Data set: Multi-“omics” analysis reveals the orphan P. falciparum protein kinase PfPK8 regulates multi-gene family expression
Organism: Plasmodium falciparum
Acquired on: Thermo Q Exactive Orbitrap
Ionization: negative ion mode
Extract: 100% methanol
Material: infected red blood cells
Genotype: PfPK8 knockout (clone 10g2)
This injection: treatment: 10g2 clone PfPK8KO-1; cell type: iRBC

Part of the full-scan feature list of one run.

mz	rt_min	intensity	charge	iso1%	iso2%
112.986	1.50	1.1e7	-	-	-
112.986	2.83	1.0e7	-	-	-
85.950	3.55	6.0e5	-	-	-
821.534	3.63	1.1e6	1	55	-
747.518	3.65	2.6e7	1	42	11
773.534	3.65	2.2e7	1	49	-
771.518	3.65	1.6e7	1	47	-
745.503	3.65	1.3e7	1	46	-
769.503	3.65	9.5e6	1	45	-
743.488	3.65	5.6e6	1	41	-
795.518	3.65	4.4e6	1	46	-
767.487	3.65	2.7e6	1	48	-
797.532	3.65	2.3e6	1	48	-
759.517	3.65	2.1e6	-	-	-
793.502	3.65	1.3e6	1	57	-
85.951	3.65	1.0e6	-	-	-
757.502	3.65	9.1e5	-	-	-
823.548	3.65	8.4e5	-	-	-
85.727	3.65	7.5e5	-	-	-
86.062	3.65	5.1e5	-	-	-
733.503	3.66	1.3e6	1	50	-
112.986	3.68	1.2e7	-	-	-
762.534	3.68	8.7e5	1	35	-
460.297	3.68	7.3e5	2	39	-
719.487	3.69	2.0e6	1	46	21
824.550	3.69	5.7e5	1	38	-
776.552	3.71	2.7e6	-	-	-
403.753	3.71	9.3e5	2	39	-
465.305	3.72	6.3e5	1	35	-
806.498	3.72	6.0e5	-	-	-
834.529	3.74	4.1e6	-	-	-
321.211	3.74	1.5e6	1	21	-
393.263	3.74	1.1e6	-	-	-
671.466	3.74	5.9e5	1	52	-
808.514	3.75	3.3e6	1	50	-
761.528	3.75	2.4e6	-	-	-
339.200	3.75	2.2e6	1	23	-
782.499	3.75	2.0e6	1	50	-
416.761	3.75	9.4e5	2	54	-
417.769	3.75	8.5e5	2	49	-
832.511	3.75	6.8e5	-	-	-
325.184	3.77	4.3e6	1	22	4
810.529	3.79	8.3e6	1	48	24
311.169	3.79	4.8e6	1	19	7
392.761	3.79	2.3e6	-	-	-
404.761	3.79	2.0e6	2	49	-
265.148	3.79	1.3e6	1	14	-
857.519	3.79	9.7e5	-	-	-
784.514	3.80	5.6e6	1	46	-
391.753	3.80	1.3e6	2	46	-
379.753	3.80	7.0e5	2	50	-
756.483	3.80	6.2e5	-	-	-
1011.763	3.80	5.7e5	1	72	-
786.529	3.82	9.1e6	1	47	-
836.542	3.82	4.4e6	1	39	22
835.534	3.82	4.4e6	-	-	-
760.515	3.82	3.6e6	-	-	-
859.534	3.82	2.6e6	1	50	-
393.769	3.82	2.1e6	-	-	-
833.519	3.82	1.3e6	-	-	-
883.535	3.82	1.0e6	1	61	-
911.565	3.82	7.0e5	1	59	28
831.504	3.82	5.6e5	-	-	-
788.544	3.83	8.2e6	1	43	14
863.565	3.83	5.3e6	1	44	12
861.550	3.83	4.1e6	1	50	-
311.296	3.83	2.2e6	-	-	-
758.499	3.83	1.5e6	-	-	-
297.153	3.83	1.5e6	1	20	-
885.549	3.83	1.4e6	1	48	-
673.482	3.83	9.4e5	1	44	21
777.557	3.83	8.1e5	1	11	-
699.497	3.83	5.3e5	1	46	-
849.548	3.83	5.3e5	1	51	-
807.504	3.83	5.1e5	-	-	-
283.290	3.85	5.1e5	-	-	-
329.249	3.86	1.3e6	-	-	-
394.270	3.86	8.5e5	2	31	-
305.249	3.88	8.0e5	1	28	-
512.308	3.88	6.0e5	-	-	-
301.218	3.88	5.9e5	-	-	-
297.280	3.88	5.5e5	1	13	-
312.299	3.88	5.2e5	-	-	-
225.025	3.88	5.1e5	-	-	-
283.264	3.89	4.5e7	1	20	2
303.233	3.89	1.4e6	1	27	-
281.281	3.89	7.8e5	-	-	-
267.233	3.91	8.1e5	1	24	-
224.028	3.91	7.5e5	-	-	-
329.270	3.91	6.9e5	1	13	-
281.249	3.92	4.1e7	1	20	-
511.304	3.92	2.0e6	-	-	-
509.289	3.92	1.1e6	1	27	-
279.233	3.94	6.6e6	1	20	-
223.028	3.94	4.8e6	-	-	-
277.217	3.94	2.0e6	1	21	3
253.218	3.94	1.5e6	1	18	-
299.045	3.94	9.4e5	-	-	-
445.085	3.94	6.3e5	-	-	-
327.254	3.94	5.9e5	-	-	-
255.233	3.95	5.2e7	1	18	2
269.249	3.95	4.0e6	1	18	2
371.066	3.95	3.1e6	1	35	-
483.273	3.95	1.7e6	1	26	-
283.231	3.95	7.2e5	-	-	-
281.216	3.95	5.8e5	-	-	-
112.986	3.97	1.3e7	-	-	-
297.244	3.97	7.0e5	1	24	-
241.218	4.00	1.6e6	1	19	-
269.212	4.00	7.3e5	1	19	-
285.207	4.00	5.5e5	1	31	-
271.192	4.01	8.7e5	1	19	-
255.261	4.01	7.3e5	1	20	-
255.197	4.01	6.9e5	1	16	-
373.064	4.03	6.4e5	-	-	-
389.077	4.04	6.7e5	1	34	29
844.571	4.06	1.2e6	1	51	-
842.556	4.06	1.0e6	1	45	-
816.540	4.07	1.2e6	1	49	-
315.058	4.07	7.8e5	-	-	-
790.532	4.07	5.9e5	1	49	-
712.493	4.09	1.4e6	1	47	-
257.176	4.09	1.1e6	1	13	-
764.520	4.09	1.0e6	1	49	-
663.521	4.09	8.2e5	1	50	-
297.047	4.10	6.3e6	1	25	-
165.041	4.10	3.6e6	-	-	-
818.555	4.10	2.9e6	-	-	-
313.079	4.10	2.8e6	1	29	-
199.170	4.10	2.0e6	1	13	-
738.508	4.10	1.2e6	-	-	-
766.534	4.10	1.1e6	1	39	-
637.505	4.10	9.4e5	-	-	-
665.536	4.10	9.0e5	1	47	-
639.520	4.10	7.0e5	1	41	18
868.572	4.10	5.6e5	-	-	-
846.587	4.12	1.7e6	1	46	-
742.540	4.12	1.7e6	1	42	-
714.508	4.12	1.7e6	-	-	-
740.524	4.12	1.5e6	1	47	-
243.160	4.12	1.4e6	1	13	-
806.555	4.12	8.3e5	-	-	-
285.171	4.12	5.7e5	-	-	-
241.181	4.13	5.7e5	1	15	-
848.602	4.17	1.9e6	1	50	-
819.559	4.17	1.4e6	-	-	-
715.512	4.17	7.0e5	-	-	-
834.591	4.17	5.5e5	1	42	-
820.571	4.18	8.7e6	1	48	17
239.060	4.18	6.3e6	-	-	-
716.524	4.18	3.1e6	1	41	13
792.541	4.18	2.3e6	1	43	-
403.307	4.18	1.7e6	-	-	-
794.555	4.18	1.5e6	1	40	-
375.275	4.18	1.4e6	-	-	-
240.060	4.18	1.1e6	-	-	-
253.075	4.18	7.6e5	-	-	-
241.056	4.18	5.7e5	1	10	-
804.582	4.18	5.5e5	1	50	-
185.155	4.18	5.3e5	1	16	-
227.165	4.20	5.7e5	1	10	-
229.145	4.21	1.6e6	1	12	-
171.139	4.24	1.6e6	1	10	-
213.150	4.30	6.6e5	1	9	-
599.320	4.32	7.9e5	1	38	-
215.129	4.33	1.8e6	1	14	-
157.123	4.35	3.3e6	1	9	-
205.160	4.36	7.9e5	-	-	-
336.327	4.39	6.1e5	-	-	-
280.265	4.41	6.6e5	-	-	-
201.113	4.47	1.7e6	1	13	-
199.134	4.47	5.9e5	1	14	-
112.986	4.50	1.3e7	1	2	1
143.108	4.52	1.4e6	1	9	-
285.207	4.66	5.9e5	1	16	-
185.119	4.66	5.1e5	1	12	-
187.098	4.67	2.1e6	1	10	-
129.092	4.72	7.0e5	-	-	-
271.192	4.76	7.2e5	1	18	-
556.326	4.76	5.2e5	1	33	-
173.082	4.78	1.7e6	1	11	-
171.103	4.78	9.9e5	1	12	-
215.093	4.78	5.7e5	1	15	-
316.657	4.80	2.2e6	2	34	-
364.820	4.80	9.0e5	3	47	-
298.190	4.80	7.9e5	2	40	-
313.119	4.80	7.2e5	1	17	-
257.176	4.80	6.0e5	-	-	-
157.087	4.80	6.0e5	-	-	-
528.268	4.81	1.1e7	1	27	6
371.219	4.81	7.7e6	1	20	3
451.329	4.81	5.0e6	1	28	5
634.321	4.81	4.1e6	1	32	8
185.106	4.81	4.0e6	2	21	-
474.236	4.81	3.5e6	1	26	6
513.330	4.81	2.6e6	-	-	-
677.497	4.81	2.4e6	1	45	11
739.499	4.81	2.1e6	1	53	-
236.615	4.81	1.5e6	2	23	-
370.235	4.81	1.4e6	-	-	-
159.066	4.81	1.0e6	1	9	-
498.257	4.81	1.0e6	1	38	-
115.076	4.81	9.7e5	-	-	-
547.734	4.81	9.6e5	2	55	-
391.209	4.81	8.0e5	1	17	-
454.231	4.81	7.8e5	1	28	-
229.144	4.81	7.5e5	-	-	-
243.160	4.81	7.4e5	-	-	-
296.797	4.81	6.4e5	3	58	-
101.061	4.81	6.2e5	-	-	-
215.129	4.81	5.8e5	-	-	-
468.246	4.81	5.2e5	1	29	-
514.327	4.83	1.6e6	1	29	-
713.475	4.83	9.6e5	-	-	-
129.056	4.83	5.3e5	-	-	-
487.306	4.84	3.6e6	1	26	34
257.151	4.90	7.1e5	1	11	-
740.524	4.97	7.4e5	-	-	-
382.173	5.81	5.7e5	-	-	-
415.184	6.41	8.9e5	1	21	-
744.555	6.93	1.8e6	1	44	13
789.549	7.20	5.4e5	-	-	-
353.049	7.25	7.3e5	1	23	5
399.250	7.55	5.4e5	-	-	-
129.092	7.68	1.4e6	1	9	-
873.671	7.68	1.3e6	1	54	-
293.176	7.68	1.0e6	-	-	-
875.685	7.68	9.0e5	1	51	16
151.015	7.70	2.2e6	-	-	-
143.108	7.70	7.9e5	1	8	-
221.082	7.70	6.2e5	-	-	-
157.123	7.70	5.5e5	1	11	-
763.561	7.73	4.7e6	1	47	15
114.936	7.73	2.1e6	-	-	-
116.935	7.73	1.0e6	-	-	-
171.103	7.73	9.9e5	1	9	-
213.161	7.73	9.0e5	1	13	7
149.995	7.73	7.4e5	-	-	-
227.202	7.74	5.9e6	1	15	-
109.004	7.74	2.1e6	-	-	-
241.156	7.74	1.8e6	1	14	-
193.051	7.74	9.4e5	1	13	-
199.098	7.74	6.7e5	1	12	-
154.087	7.74	5.9e5	1	9	-
385.235	7.76	2.0e7	1	22	3
112.986	7.76	1.1e7	-	-	-
115.076	7.76	6.8e6	1	9	-
439.329	7.76	6.7e5	1	17	-
353.049	7.77	2.1e7	1	22	3
599.320	7.77	2.6e6	1	28	8
214.145	7.77	2.4e6	1	12	-
159.066	7.77	2.4e6	1	9	-
237.125	7.77	2.3e6	1	14	-
597.305	7.77	1.0e6	1	27	-
478.294	7.77	8.8e5	1	30	-
371.060	7.77	8.5e5	1	21	-
352.065	7.77	7.8e5	-	-	-
327.230	7.77	7.1e5	1	18	-
127.077	7.77	6.8e5	-	-	-
185.082	7.77	6.5e5	1	9	-
467.324	7.77	6.4e5	-	-	-
176.021	7.77	6.1e5	-	-	-
201.077	7.77	5.9e5	-	-	-
584.357	7.77	5.9e5	1	26	-
440.312	7.77	5.6e5	1	21	-
571.289	7.77	5.4e5	-	-	-
611.403	7.77	5.3e5	1	41	-
451.329	7.79	3.0e7	1	29	4
677.497	7.79	1.9e7	1	43	10
739.498	7.79	1.6e7	1	42	11
513.330	7.79	1.5e7	1	42	9
225.161	7.79	1.5e7	1	14	1
474.236	7.79	7.3e6	1	26	5
101.061	7.79	6.2e6	1	5	-
487.306	7.79	3.7e6	1	30	35
129.056	7.79	3.0e6	1	7	-
127.040	7.79	2.0e6	1	6	6
121.030	7.79	1.8e6	1	9	8
634.321	7.79	1.7e6	1	36	11
316.657	7.79	1.5e6	2	35	-
201.125	7.79	1.5e6	1	10	-
117.056	7.79	1.4e6	-	-	-
143.071	7.79	1.3e6	-	-	-
227.140	7.79	1.2e6	1	9	13
157.051	7.79	1.1e6	-	-	-
452.279	7.79	9.9e5	1	20	12
229.156	7.79	9.4e5	1	8	-
454.231	7.79	9.0e5	1	20	11
370.234	7.79	8.8e5	1	19	-
190.055	7.79	8.5e5	-	-	-
480.309	7.79	8.1e5	1	32	-
805.387	7.79	7.8e5	1	53	-
145.051	7.79	7.8e5	-	-	-
242.140	7.79	7.7e5	-	-	-
527.346	7.79	7.7e5	1	35	-
556.325	7.79	7.1e5	1	25	-
497.334	7.79	7.0e5	1	20	-
498.257	7.79	6.8e5	1	25	-
143.035	7.79	6.6e5	-	-	-
667.423	7.79	6.6e5	2	81	-
313.119	7.79	6.6e5	-	-	-
524.301	7.79	6.2e5	1	33	-
200.129	7.79	6.1e5	-	-	-
391.285	7.79	6.1e5	1	32	-
483.318	7.79	6.0e5	1	25	-
157.087	7.79	5.9e5	-	-	-
525.235	7.79	5.6e5	1	30	-
171.066	7.79	5.4e5	-	-	-
753.514	7.79	5.4e5	1	69	-
596.402	7.79	5.3e5	-	-	-
407.280	7.79	5.1e5	-	-	-
391.209	7.79	5.1e5	-	-	-
528.268	7.81	1.3e7	1	28	6
138.056	7.81	3.4e6	1	6	-
236.614	7.81	2.8e6	2	21	-
128.035	7.81	2.1e6	1	6	-
254.698	7.81	1.4e6	3	33	-
187.109	7.81	1.3e6	1	9	-
134.047	7.81	1.2e6	-	-	-
369.251	7.81	1.1e6	1	18	-
87.045	7.81	9.3e5	-	-	-
122.025	7.81	8.8e5	-	-	-
87.008	7.81	8.8e5	-	-	-
131.035	7.81	8.6e5	-	-	-
121.041	7.81	8.1e5	-	-	-
133.992	7.81	8.0e5	-	-	-
99.009	7.81	7.8e5	-	-	-
85.029	7.81	6.9e5	-	-	-
586.329	7.81	6.8e5	-	-	-
713.474	7.81	6.3e5	1	37	-
87.009	7.98	7.3e5	-	-	-
308.125	8.06	1.2e6	1	18	-
87.009	8.06	7.8e5	-	-	-
217.119	8.09	8.2e5	-	-	-
112.986	8.22	7.0e6	-	-	-
168.067	8.22	7.5e5	1	9	-
89.024	8.51	1.3e6	-	-	-
300.136	8.53	5.7e5	1	18	-
89.024	8.68	3.7e6	-	-	-
89.024	8.74	5.0e6	-	-	-
915.597	8.87	9.6e5	-	-	-
89.024	8.91	1.0e7	1	4	-
112.986	8.99	7.3e6	-	-	-
89.024	9.04	1.4e7	-	-	-
237.123	9.09	9.3e5	1	10	-
89.018	9.09	5.4e5	-	-	-
90.028	9.13	7.0e5	-	-	-
458.200	9.15	9.9e5	1	23	14
613.390	9.16	1.6e6	1	45	12
220.101	9.18	6.3e6	1	11	4
237.058	9.21	7.9e5	-	-	-
89.024	9.22	1.8e7	-	-	-
89.024	9.27	1.8e7	-	-	-
237.111	9.27	1.7e6	-	-	-
237.117	9.38	2.5e6	-	-	-
237.059	9.38	1.1e6	-	-	-
237.111	9.46	1.8e6	-	-	-
237.067	9.51	2.9e6	1	8	4
237.123	9.51	2.2e6	-	-	-
237.131	9.56	7.1e5	-	-	-
237.071	9.63	2.9e6	-	-	-
371.219	9.67	5.6e5	-	-	-
341.183	9.74	5.2e5	-	-	-
237.125	9.76	1.2e6	-	-	-
237.138	9.77	6.4e5	-	-	-
237.117	9.82	4.4e6	-	-	-
237.059	9.82	1.6e6	-	-	-
237.052	9.82	1.1e6	-	-	-
237.066	9.89	4.4e6	-	-	-
237.123	9.89	2.8e6	-	-	-
481.161	9.89	5.7e5	1	19	-
247.093	9.95	6.0e5	-	-	-
237.058	10.02	1.2e6	-	-	-
485.192	10.02	7.1e5	-	-	-
128.035	10.06	4.7e6	-	-	-
415.184	10.06	4.7e6	1	19	4
237.066	10.07	4.1e6	-	-	-
237.111	10.07	2.8e6	-	-	-
653.283	10.07	2.0e6	1	31	12
237.116	10.13	3.6e6	1	8	-
237.059	10.13	1.8e6	-	-	-
135.031	10.15	6.5e6	1	7	-
373.130	10.15	7.5e5	1	16	-
112.986	10.21	7.6e6	-	-	-
689.428	10.21	2.2e6	1	38	-
164.072	10.23	4.3e6	1	10	-
237.066	10.27	3.5e6	1	7	-
237.124	10.27	1.4e6	-	-	-
237.071	10.32	3.7e6	-	-	-
144.030	10.32	5.7e5	-	-	-
237.132	10.38	1.5e6	-	-	-
237.059	10.44	4.0e6	1	8	-
237.137	10.49	1.6e6	-	-	-
475.190	10.50	4.5e7	1	19	10
237.117	10.50	9.7e6	1	9	-
237.072	10.50	5.5e6	-	-	-
237.052	10.50	2.3e6	-	-	-
146.046	10.50	1.7e6	-	-	-
715.290	10.50	6.2e5	-	-	-
237.091	10.53	5.0e8	1	9	4
